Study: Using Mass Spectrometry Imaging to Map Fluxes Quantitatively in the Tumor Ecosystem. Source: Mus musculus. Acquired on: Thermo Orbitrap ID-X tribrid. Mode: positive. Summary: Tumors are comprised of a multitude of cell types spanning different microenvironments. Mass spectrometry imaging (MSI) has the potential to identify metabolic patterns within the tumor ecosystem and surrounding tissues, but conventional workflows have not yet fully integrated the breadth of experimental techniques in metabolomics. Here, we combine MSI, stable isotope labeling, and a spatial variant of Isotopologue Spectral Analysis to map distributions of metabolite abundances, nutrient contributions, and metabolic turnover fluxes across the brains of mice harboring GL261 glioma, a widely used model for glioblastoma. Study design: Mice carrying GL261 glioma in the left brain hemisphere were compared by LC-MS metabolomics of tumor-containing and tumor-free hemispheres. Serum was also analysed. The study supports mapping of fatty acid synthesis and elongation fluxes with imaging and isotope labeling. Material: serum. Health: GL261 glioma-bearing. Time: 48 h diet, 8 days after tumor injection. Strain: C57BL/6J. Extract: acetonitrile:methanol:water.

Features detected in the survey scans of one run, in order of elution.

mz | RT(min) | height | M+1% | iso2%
142.123 | 13.38 | 4.6e3 | - | -
114.128 | 13.38 | 4.4e3 | - | -
115.096 | 13.38 | 3.8e3 | - | -
154.097 | 13.38 | 3.4e3 | - | -
393.920 | 13.42 | 2.9e4 | - | -
258.920 | 13.42 | 2.1e4 | - | -
251.122 | 13.42 | 4.1e3 | - | -
187.097 | 13.42 | 3.6e3 | - | -
168.069 | 13.45 | 1.7e5 | 5 | 4
277.977 | 13.45 | 7.6e4 | - | -
398.875 | 13.45 | 3.2e4 | - | -
396.887 | 13.45 | 1.4e4 | - | -
161.050 | 13.45 | 1.1e4 | - | -
335.130 | 13.45 | 8.7e3 | - | -
206.025 | 13.45 | 8.5e3 | - | -
165.077 | 13.45 | 5.2e3 | - | -
145.097 | 13.45 | 4.5e3 | - | -
183.113 | 13.45 | 3.8e3 | - | -
572.863 | 13.49 | 5.3e4 | - | -
438.855 | 13.49 | 2.5e4 | - | -
748.827 | 13.49 | 2.5e4 | - | -
596.808 | 13.49 | 1.9e4 | - | -
420.857 | 13.49 | 1.7e4 | - | -
770.809 | 13.49 | 1.4e4 | - | -
143.040 | 13.49 | 1.3e4 | - | -
596.821 | 13.49 | 1.2e4 | - | -
772.772 | 13.49 | 1.2e4 | - | -
218.940 | 13.49 | 7.1e3 | - | -
75.100 | 13.49 | 6.5e3 | - | -
434.855 | 13.49 | 6.5e3 | - | -
173.165 | 13.49 | 5.9e3 | - | -
198.948 | 13.49 | 4.8e3 | - | -
179.061 | 13.49 | 4.4e3 | - | -
165.114 | 13.49 | 4.0e3 | - | -
146.977 | 13.49 | 3.6e3 | - | -
396.899 | 13.53 | 1.4e5 | - | -
418.881 | 13.53 | 1.0e5 | - | -
594.845 | 13.53 | 3.3e4 | - | -
616.827 | 13.53 | 2.7e4 | - | -
298.912 | 13.53 | 1.4e4 | - | -
280.902 | 13.53 | 9.7e3 | - | -
147.065 | 13.53 | 7.7e3 | - | -
440.863 | 13.57 | 8.5e4 | - | -
462.845 | 13.57 | 7.4e4 | - | -
202.925 | 13.57 | 5.1e4 | - | -
484.827 | 13.57 | 3.6e4 | - | -
116.082 | 13.57 | 1.1e4 | - | -
281.948 | 13.60 | 2.4e4 | - | -
146.165 | 13.64 | 7.2e3 | - | -
224.907 | 13.68 | 1.6e4 | - | -
186.944 | 13.68 | 8.4e3 | - | -
348.881 | 13.71 | 2.8e4 | - | -
128.943 | 13.71 | 1.5e4 | - | -
128.940 | 13.71 | 9.1e3 | - | -
358.880 | 13.71 | 5.7e3 | - | -
326.873 | 13.75 | 1.7e5 | - | -
392.845 | 13.75 | 7.9e4 | - | -
128.949 | 13.75 | 7.2e4 | - | -
370.863 | 13.75 | 6.3e4 | - | -
454.846 | 13.75 | 5.4e4 | - | -
128.948 | 13.75 | 3.9e4 | - | -
476.827 | 13.75 | 3.4e4 | - | -
516.846 | 13.75 | 2.4e4 | - | -
186.912 | 13.75 | 1.4e4 | - | -
432.864 | 13.75 | 1.4e4 | - | -
600.828 | 13.75 | 1.2e4 | - | -
768.793 | 13.75 | 9.6e3 | - | -
662.829 | 13.75 | 9.1e3 | - | -
753.803 | 13.75 | 8.7e3 | - | -
309.131 | 13.75 | 7.4e3 | - | -
538.828 | 13.78 | 4.5e4 | - | -
168.941 | 13.78 | 2.6e4 | - | -
340.894 | 13.78 | 2.3e4 | - | -
706.793 | 13.78 | 1.7e4 | - | -
261.131 | 13.78 | 1.6e4 | - | -
842.804 | 13.78 | 1.6e4 | - | -
466.842 | 13.78 | 1.6e4 | - | -
274.896 | 13.78 | 1.5e4 | - | -
340.867 | 13.78 | 1.2e4 | - | -
578.847 | 13.78 | 1.1e4 | - | -
316.921 | 13.78 | 1.0e4 | - | -
215.125 | 13.78 | 9.9e3 | - | -
308.886 | 13.78 | 7.8e3 | - | -
711.812 | 13.78 | 7.2e3 | - | -
884.794 | 13.82 | 7.4e4 | 10 | -
314.903 | 13.82 | 6.4e4 | - | -
234.925 | 13.82 | 5.6e4 | - | -
128.959 | 13.82 | 5.4e4 | - | -
822.794 | 13.82 | 5.4e4 | - | -
274.919 | 13.82 | 5.2e4 | - | -
778.830 | 13.82 | 5.1e4 | 13 | -
685.830 | 13.82 | 5.1e4 | - | -
581.839 | 13.82 | 4.7e4 | - | -
380.900 | 13.82 | 4.7e4 | - | -
727.821 | 13.82 | 4.5e4 | - | -
234.923 | 13.82 | 3.8e4 | - | -
217.105 | 13.82 | 3.7e4 | - | -
769.812 | 13.82 | 3.6e4 | - | -
684.811 | 13.82 | 3.5e4 | - | -
643.839 | 13.82 | 3.4e4 | - | -
435.856 | 13.82 | 3.3e4 | - | -
340.896 | 13.82 | 3.2e4 | - | -
623.829 | 13.82 | 3.0e4 | - | -
674.839 | 13.82 | 2.9e4 | - | -
539.847 | 13.82 | 2.7e4 | - | -
780.804 | 13.82 | 2.6e4 | - | -
550.838 | 13.82 | 2.5e4 | - | -
274.898 | 13.82 | 2.4e4 | - | -
634.820 | 13.82 | 2.4e4 | - | -
811.803 | 13.82 | 2.4e4 | - | -
234.908 | 13.82 | 2.3e4 | - | -
782.776 | 13.82 | 2.3e4 | - | -
173.078 | 13.82 | 2.2e4 | - | -
658.775 | 13.82 | 2.1e4 | - | -
393.864 | 13.82 | 2.1e4 | - | -
718.802 | 13.82 | 2.0e4 | - | -
519.838 | 13.82 | 1.9e4 | - | -
603.820 | 13.82 | 1.9e4 | - | -
644.792 | 13.82 | 1.9e4 | - | -
173.408 | 13.82 | 1.8e4 | - | -
128.966 | 13.82 | 1.7e4 | - | -
393.298 | 13.82 | 1.7e4 | - | -
720.775 | 13.82 | 1.7e4 | - | -
853.794 | 13.82 | 1.6e4 | - | -
234.906 | 13.82 | 1.6e4 | - | -
185.115 | 13.82 | 1.4e4 | - | -
128.939 | 13.82 | 1.4e4 | - | -
559.856 | 13.82 | 1.2e4 | - | -
862.812 | 13.82 | 1.2e4 | - | -
234.929 | 13.82 | 1.2e4 | - | -
833.785 | 13.82 | 1.0e4 | - | -
274.925 | 13.82 | 9.8e3 | - | -
248.931 | 13.82 | 9.7e3 | - | -
590.856 | 13.82 | 9.2e3 | - | -
360.878 | 13.82 | 9.1e3 | - | -
164.930 | 13.82 | 7.6e3 | - | -
830.793 | 13.82 | 7.0e3 | - | -
722.803 | 13.82 | 6.9e3 | - | -
128.929 | 13.82 | 6.9e3 | - | -
728.775 | 13.82 | 6.8e3 | - | -
340.862 | 13.82 | 6.8e3 | - | -
420.867 | 13.82 | 6.3e3 | - | -
265.902 | 13.82 | 5.5e3 | - | -
870.219 | 13.82 | 4.8e3 | - | -
552.811 | 13.85 | 1.6e5 | 8 | -
614.811 | 13.85 | 1.5e5 | 8 | -
800.812 | 13.85 | 1.4e5 | 11 | 5
548.865 | 13.85 | 1.2e5 | 10 | -
738.812 | 13.85 | 1.0e5 | 9 | -
698.794 | 13.85 | 9.5e4 | 11 | -
526.883 | 13.85 | 7.2e4 | - | -
464.883 | 13.85 | 6.5e4 | - | -
694.848 | 13.85 | 6.4e4 | 11 | -
636.793 | 13.85 | 5.4e4 | - | -
296.918 | 13.85 | 5.0e4 | - | -
252.928 | 13.85 | 3.5e4 | - | -
760.794 | 13.85 | 3.5e4 | - | -
358.893 | 13.85 | 3.3e4 | - | -
610.865 | 13.85 | 3.1e4 | - | -
601.847 | 13.85 | 2.9e4 | - | -
707.813 | 13.85 | 2.7e4 | - | -
622.810 | 13.85 | 2.2e4 | - | -
68.727 | 13.85 | 1.9e4 | - | -
354.895 | 13.85 | 1.7e4 | - | -
561.829 | 13.85 | 1.7e4 | - | -
497.856 | 13.85 | 1.6e4 | - | -
645.812 | 13.85 | 1.1e4 | - | -
85.220 | 13.85 | 1.1e4 | - | -
728.323 | 13.85 | 1.0e4 | - | -
582.340 | 13.85 | 1.0e4 | - | -
687.803 | 13.85 | 1.0e4 | - | -
102.974 | 13.85 | 9.8e3 | - | -
494.864 | 13.85 | 9.7e3 | - | -
864.785 | 13.85 | 9.0e3 | - | -
844.776 | 13.85 | 8.7e3 | - | -
104.008 | 13.85 | 8.6e3 | - | -
85.221 | 13.85 | 8.4e3 | - | -
250.949 | 13.85 | 8.2e3 | - | -
705.840 | 13.85 | 7.8e3 | - | -
804.759 | 13.85 | 7.6e3 | - | -
302.905 | 13.85 | 7.2e3 | - | -
413.860 | 13.85 | 6.9e3 | - | -
686.332 | 13.85 | 6.7e3 | - | -
666.322 | 13.85 | 6.4e3 | - | -
870.244 | 13.85 | 5.7e3 | - | -
272.915 | 13.85 | 5.5e3 | - | -
95.218 | 13.85 | 5.0e3 | - | -
128.957 | 13.88 | 9.8e4 | - | -
274.903 | 13.88 | 5.6e4 | - | -
665.821 | 13.88 | 3.9e4 | - | -
696.821 | 13.88 | 3.9e4 | - | -
612.839 | 13.88 | 3.7e4 | - | -
128.960 | 13.88 | 3.7e4 | - | -
340.870 | 13.88 | 3.4e4 | - | -
340.873 | 13.88 | 3.2e4 | - | -
758.821 | 13.88 | 2.7e4 | - | -
466.856 | 13.88 | 2.4e4 | - | -
234.927 | 13.88 | 2.0e4 | - | -
432.838 | 13.88 | 1.9e4 | - | -
560.810 | 13.88 | 1.8e4 | - | -
477.847 | 13.88 | 1.7e4 | - | -
68.728 | 13.88 | 1.6e4 | - | -
749.803 | 13.88 | 1.6e4 | - | -
380.860 | 13.88 | 1.5e4 | - | -
413.873 | 13.88 | 1.4e4 | - | -
356.913 | 13.88 | 1.4e4 | - | -
234.904 | 13.88 | 1.2e4 | - | -
168.952 | 13.88 | 1.1e4 | - | -
274.893 | 13.88 | 1.1e4 | - | -
152.948 | 13.88 | 9.9e3 | - | -
268.893 | 13.88 | 9.6e3 | - | -
698.766 | 13.88 | 9.5e3 | - | -
464.857 | 13.88 | 8.8e3 | - | -
528.856 | 13.88 | 8.5e3 | - | -
292.908 | 13.88 | 8.3e3 | - | -
790.775 | 13.88 | 8.1e3 | - | -
655.332 | 13.88 | 7.8e3 | - | -
332.869 | 13.88 | 7.3e3 | - | -
700.821 | 13.88 | 6.9e3 | - | -
455.865 | 13.88 | 6.6e3 | - | -
474.832 | 13.88 | 6.2e3 | - | -
234.932 | 13.88 | 5.7e3 | - | -
378.879 | 13.88 | 5.0e3 | - | -
274.901 | 13.92 | 6.8e4 | - | -
234.911 | 13.92 | 6.2e4 | - | -
364.871 | 13.92 | 1.1e4 | - | -
823.798 | 13.92 | 8.2e3 | - | -
666.774 | 13.92 | 8.1e3 | - | -
266.903 | 13.92 | 4.9e3 | - | -
128.963 | 13.95 | 1.9e4 | - | -
852.776 | 13.95 | 1.1e4 | - | -
226.905 | 13.95 | 1.0e4 | - | -
286.928 | 13.95 | 8.8e3 | - | -
124.087 | 13.99 | 1.8e5 | - | -
180.964 | 13.99 | 1.4e4 | - | -
140.972 | 13.99 | 1.4e4 | - | -
324.878 | 13.99 | 1.4e4 | - | -
164.921 | 13.99 | 4.5e3 | - | -
356.856 | 14.03 | 1.6e5 | - | -
396.848 | 14.03 | 7.0e4 | - | -
280.914 | 14.03 | 4.5e4 | - | -
302.896 | 14.03 | 3.1e4 | - | -
462.820 | 14.03 | 2.9e4 | - | -
440.838 | 14.03 | 2.9e4 | - | -
334.874 | 14.03 | 2.5e4 | - | -
418.857 | 14.03 | 2.3e4 | - | -
292.882 | 14.03 | 2.0e4 | - | -
524.820 | 14.03 | 1.6e4 | - | -
304.891 | 14.03 | 1.2e4 | - | -
222.939 | 14.03 | 8.4e3 | - | -
258.932 | 14.03 | 7.0e3 | - | -
146.926 | 14.06 | 1.0e5 | - | -
302.855 | 14.06 | 5.6e4 | - | -
342.847 | 14.06 | 3.2e4 | - | -
281.948 | 14.06 | 2.6e4 | - | -
224.912 | 14.06 | 2.6e4 | - | -
257.948 | 14.06 | 2.3e4 | - | -
252.890 | 14.06 | 1.9e4 | - | -
418.881 | 14.06 | 1.3e4 | - | -
299.959 | 14.06 | 1.3e4 | - | -
186.918 | 14.06 | 1.2e4 | - | -
86.909 | 14.06 | 9.9e3 | - | -
266.866 | 14.10 | 1.2e5 | - | -
258.891 | 14.10 | 1.0e5 | - | -
280.873 | 14.10 | 9.9e4 | - | -
78.956 | 14.10 | 9.2e4 | - | -
306.858 | 14.10 | 7.9e4 | - | -
372.830 | 14.10 | 4.1e4 | - | -
84.911 | 14.10 | 2.8e4 | - | -
396.899 | 14.10 | 1.7e4 | - | -
358.821 | 14.10 | 1.6e4 | - | -
268.864 | 14.10 | 1.5e4 | - | -
318.870 | 14.10 | 9.0e3 | - | -
99.067 | 14.10 | 8.6e3 | - | -
88.113 | 14.10 | 4.3e3 | - | -
236.909 | 14.14 | 1.4e5 | - | -
282.840 | 14.14 | 7.0e4 | - | -
296.847 | 14.14 | 7.0e4 | - | -
200.894 | 14.14 | 5.6e4 | - | -
322.832 | 14.14 | 4.3e4 | - | -
318.829 | 14.14 | 4.1e4 | - | -
388.804 | 14.14 | 2.2e4 | - | -
234.077 | 14.14 | 1.8e4 | - | -
284.838 | 14.14 | 1.5e4 | - | -
296.888 | 14.14 | 1.4e4 | - | -
176.966 | 14.14 | 1.3e4 | - | -
238.907 | 14.14 | 8.5e3 | - | -
203.223 | 14.14 | 4.9e3 | - | -
334.803 | 14.18 | 3.3e4 | - | -
216.868 | 14.18 | 2.8e4 | - | -
338.806 | 14.18 | 2.5e4 | - | -
374.795 | 14.18 | 1.3e4 | - | -
404.778 | 14.18 | 1.0e4 | - | -
298.845 | 14.18 | 8.2e3 | - | -
315.933 | 14.18 | 7.3e3 | - | -
340.804 | 14.18 | 5.5e3 | - | -
382.796 | 14.18 | 5.0e3 | - | -
274.865 | 14.21 | 9.9e4 | - | -
178.873 | 14.21 | 9.7e4 | - | -
250.051 | 14.21 | 7.0e4 | 7 | -
298.813 | 14.21 | 3.9e4 | - | -
96.928 | 14.21 | 2.7e4 | - | -
314.787 | 14.21 | 1.9e4 | - | -
276.863 | 14.21 | 1.5e4 | - | -
354.780 | 14.21 | 1.4e4 | - | -
314.819 | 14.21 | 1.3e4 | - | -
300.812 | 14.21 | 1.3e4 | - | -
390.769 | 14.21 | 1.1e4 | - | -
409.271 | 14.21 | 7.7e3 | - | -
420.752 | 14.21 | 6.1e3 | - | -
180.872 | 14.21 | 5.7e3 | - | -
532.749 | 14.21 | 4.1e3 | - | -
167.118 | 14.21 | 3.3e3 | - | -
252.883 | 14.25 | 1.5e5 | - | -
290.839 | 14.25 | 7.8e4 | - | -
312.821 | 14.25 | 6.3e4 | - | -
328.795 | 14.25 | 3.4e4 | - | -
350.777 | 14.25 | 3.0e4 | - | -
254.881 | 14.25 | 1.9e4 | - | -
292.837 | 14.25 | 1.5e4 | - | -
297.922 | 14.25 | 1.4e4 | - | -
274.906 | 14.25 | 1.3e4 | - | -
312.862 | 14.25 | 1.3e4 | - | -
366.751 | 14.25 | 1.1e4 | - | -
330.793 | 14.25 | 1.0e4 | - | -
352.775 | 14.25 | 1.0e4 | - | -
273.922 | 14.25 | 1.0e4 | - | -
504.759 | 14.25 | 9.9e3 | - | -
406.743 | 14.25 | 8.6e3 | - | -
334.844 | 14.25 | 8.4e3 | - | -
350.818 | 14.25 | 5.7e3 | - | -
122.099 | 14.25 | 5.4e3 | - | -
214.927 | 14.29 | 9.2e4 | - | -
428.847 | 14.29 | 2.7e4 | - | -
488.785 | 14.29 | 2.2e4 | - | -
466.803 | 14.29 | 1.8e4 | - | -
510.767 | 14.29 | 1.3e4 | - | -
526.741 | 14.29 | 1.2e4 | - | -
548.723 | 14.29 | 6.8e3 | - | -
686.731 | 14.29 | 6.0e3 | - | -
642.767 | 14.29 | 6.0e3 | - | -
216.925 | 14.29 | 4.5e3 | - | -
450.829 | 14.33 | 2.8e4 | - | -
472.811 | 14.33 | 1.5e4 | - | -
193.143 | 14.33 | 3.2e3 | - | -
414.849 | 14.37 | 1.5e4 | - | -
494.793 | 14.37 | 9.1e3 | - | -
626.793 | 14.37 | 8.6e3 | - | -
648.775 | 14.37 | 7.2e3 | - | -
604.811 | 14.37 | 7.1e3 | - | -
452.805 | 14.37 | 6.4e3 | - | -
292.904 | 14.37 | 6.0e3 | - | -
137.060 | 14.37 | 3.8e3 | - | -
412.873 | 14.40 | 4.5e4 | - | -
434.855 | 14.40 | 2.8e4 | - | -
390.891 | 14.40 | 1.7e4 | - | -
588.837 | 14.40 | 1.6e4 | - | -
456.837 | 14.40 | 1.5e4 | - | -
610.819 | 14.40 | 1.2e4 | - | -
566.855 | 14.40 | 7.5e3 | - | -
632.801 | 14.40 | 7.5e3 | - | -
296.876 | 14.40 | 5.7e3 | - | -
478.819 | 14.40 | 5.3e3 | - | -
274.894 | 14.40 | 5.1e3 | - | -
432.847 | 14.40 | 4.2e3 | - | -
277.977 | 14.44 | 1.1e5 | - | -
436.831 | 14.44 | 1.4e4 | - | -
612.795 | 14.44 | 8.2e3 | - | -
454.829 | 14.44 | 7.7e3 | - | -
612.782 | 14.44 | 6.0e3 | - | -
786.783 | 14.44 | 6.0e3 | - | -
590.813 | 14.44 | 5.3e3 | - | -
742.819 | 14.44 | 5.2e3 | - | -
165.055 | 14.44 | 2.9e3 | - | -
122.099 | 14.48 | 5.5e3 | - | -
212.101 | 14.48 | 5.3e3 | - | -
187.096 | 14.48 | 3.2e3 | - | -
253.977 | 14.52 | 5.7e3 | - | -
302.896 | 14.52 | 5.5e3 | - | -
251.185 | 14.52 | 4.5e3 | - | -
320.894 | 14.52 | 4.0e3 | - | -
148.076 | 14.52 | 3.9e3 | - | -
176.967 | 14.56 | 2.7e4 | - | -
212.089 | 14.56 | 4.5e3 | - | -
259.975 | 14.56 | 4.1e3 | - | -
460.850 | 14.59 | 5.3e3 | - | -
418.868 | 14.59 | 4.3e3 | - | -
478.848 | 14.59 | 3.9e3 | - | -
198.948 | 14.59 | 3.7e3 | - | -
214.144 | 14.59 | 3.5e3 | - | -
283.263 | 14.59 | 3.3e3 | - | -
133.076 | 14.63 | 4.2e3 | - | -
184.133 | 14.63 | 4.0e3 | - | -
200.164 | 14.63 | 3.3e3 | - | -
176.963 | 14.71 | 8.1e3 | - | -
176.980 | 14.71 | 6.3e3 | - | -
572.850 | 14.71 | 4.8e3 | - | -
124.041 | 14.71 | 4.6e3 | - | -
221.117 | 14.71 | 4.5e3 | - | -
182.118 | 14.71 | 4.5e3 | - | -
